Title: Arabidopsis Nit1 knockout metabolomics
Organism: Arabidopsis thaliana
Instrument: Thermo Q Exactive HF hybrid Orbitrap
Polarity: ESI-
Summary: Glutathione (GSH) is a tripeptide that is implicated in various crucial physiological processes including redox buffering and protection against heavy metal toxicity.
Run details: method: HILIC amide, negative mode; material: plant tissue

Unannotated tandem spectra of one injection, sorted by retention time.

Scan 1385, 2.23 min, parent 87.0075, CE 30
(59.0127 6)
(71.9481 1)
(72.9919 12)
(87.0076 100)

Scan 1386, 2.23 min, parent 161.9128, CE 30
(61.9871 35)
(115.9196 100)
(161.9128 29)

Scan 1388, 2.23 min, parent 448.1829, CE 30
(61.9870 100)

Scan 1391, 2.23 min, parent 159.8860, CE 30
(57.9744 1)
(61.9870 100)
(113.8928 2)
(113.9251 13)
(159.8859 51)

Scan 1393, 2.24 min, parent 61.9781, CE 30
(61.9870 100)

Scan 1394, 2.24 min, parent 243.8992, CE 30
(61.9870 100)
(103.9190 2)
(149.9122 1)
(151.9134 3)
(197.9060 45)
(215.9199 3)
(243.8994 43)

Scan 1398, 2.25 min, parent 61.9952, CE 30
(61.9870 100)

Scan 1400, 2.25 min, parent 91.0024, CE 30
(50.6840 86)
(64.9870 100)
(78.0608 82)

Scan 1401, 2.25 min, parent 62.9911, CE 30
(62.9841 100)
(62.9910 31)

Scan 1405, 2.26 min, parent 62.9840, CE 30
(62.9841 100)
(62.9909 31)

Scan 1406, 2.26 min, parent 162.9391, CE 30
(61.9870 100)
(116.9197 18)

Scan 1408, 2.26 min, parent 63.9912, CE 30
(63.9913 100)

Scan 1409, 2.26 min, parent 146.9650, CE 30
(59.0125 4)
(61.9870 100)
(87.0075 43)

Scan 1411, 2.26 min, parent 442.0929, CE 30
(61.9870 100)
(190.0327 3)
(217.0437 12)
(379.0976 4)

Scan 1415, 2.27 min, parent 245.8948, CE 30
(61.9870 100)
(63.9913 1)
(153.9081 2)
(199.9013 39)
(245.8948 35)

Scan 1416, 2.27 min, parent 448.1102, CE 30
(61.9870 100)

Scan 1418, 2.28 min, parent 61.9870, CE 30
(61.9870 100)

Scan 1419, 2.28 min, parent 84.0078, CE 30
(50.7258 56)
(66.7287 57)
(84.0078 100)

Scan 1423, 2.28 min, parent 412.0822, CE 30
(61.9870 100)
(160.0217 2)
(187.0329 10)
(349.0870 1)

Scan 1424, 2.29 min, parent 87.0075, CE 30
(51.1164 1)
(59.0125 7)
(60.6874 1)
(65.1881 1)
(72.9919 12)
(80.3447 1)
(87.0075 100)

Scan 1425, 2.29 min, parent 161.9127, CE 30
(61.9870 18)
(115.9196 100)
(161.9128 29)

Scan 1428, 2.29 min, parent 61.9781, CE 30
(61.9870 100)

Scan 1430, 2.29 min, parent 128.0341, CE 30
(80.5949 2)
(80.6415 2)
(86.2372 2)
(90.3319 2)
(94.2596 2)
(117.3732 2)
(128.0343 100)

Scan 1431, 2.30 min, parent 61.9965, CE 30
(61.9870 100)

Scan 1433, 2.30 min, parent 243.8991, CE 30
(61.9870 100)
(103.9190 2)
(105.9238 1)
(151.9134 3)
(197.9061 43)
(215.9199 3)
(243.8994 46)

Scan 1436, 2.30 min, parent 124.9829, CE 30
(50.4744 61)
(55.4880 60)
(56.1486 56)
(57.6338 57)
(61.7754 71)
(61.9868 100)
(69.8291 59)
(93.0689 65)
(93.7190 73)
(96.7829 70)
(105.5715 63)

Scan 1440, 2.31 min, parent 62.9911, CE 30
(62.9841 100)
(62.9909 30)

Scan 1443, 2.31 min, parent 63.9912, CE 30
(63.9913 100)

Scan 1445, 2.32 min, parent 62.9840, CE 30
(62.9841 100)
(62.9910 31)

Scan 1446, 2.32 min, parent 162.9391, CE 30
(61.9870 100)
(116.9197 17)

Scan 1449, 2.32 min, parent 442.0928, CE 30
(61.9870 100)
(190.0327 4)
(217.0438 13)
(379.0977 2)

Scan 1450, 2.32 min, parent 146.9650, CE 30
(61.9871 100)
(87.0076 36)

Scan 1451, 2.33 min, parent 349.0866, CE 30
(74.9897 1)
(160.0218 49)
(187.0329 100)
(187.0732 1)

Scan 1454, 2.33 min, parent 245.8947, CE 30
(61.9870 100)
(63.9913 1)
(153.9076 2)
(199.9013 40)
(245.8948 41)

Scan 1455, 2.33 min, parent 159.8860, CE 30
(57.9743 1)
(61.9870 100)
(113.8930 1)
(113.9251 28)
(159.8860 52)

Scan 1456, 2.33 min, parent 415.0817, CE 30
(61.9871 100)
(63.9913 3)
(188.0365 1)
(189.0281 1)
(190.0325 3)

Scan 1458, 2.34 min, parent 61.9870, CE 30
(61.9870 100)

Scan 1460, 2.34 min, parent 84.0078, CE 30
(79.1221 83)
(84.0077 100)

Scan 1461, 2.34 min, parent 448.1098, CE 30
(61.9870 100)

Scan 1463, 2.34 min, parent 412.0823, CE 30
(61.9870 100)
(160.0216 4)
(187.0330 21)
(349.0870 5)
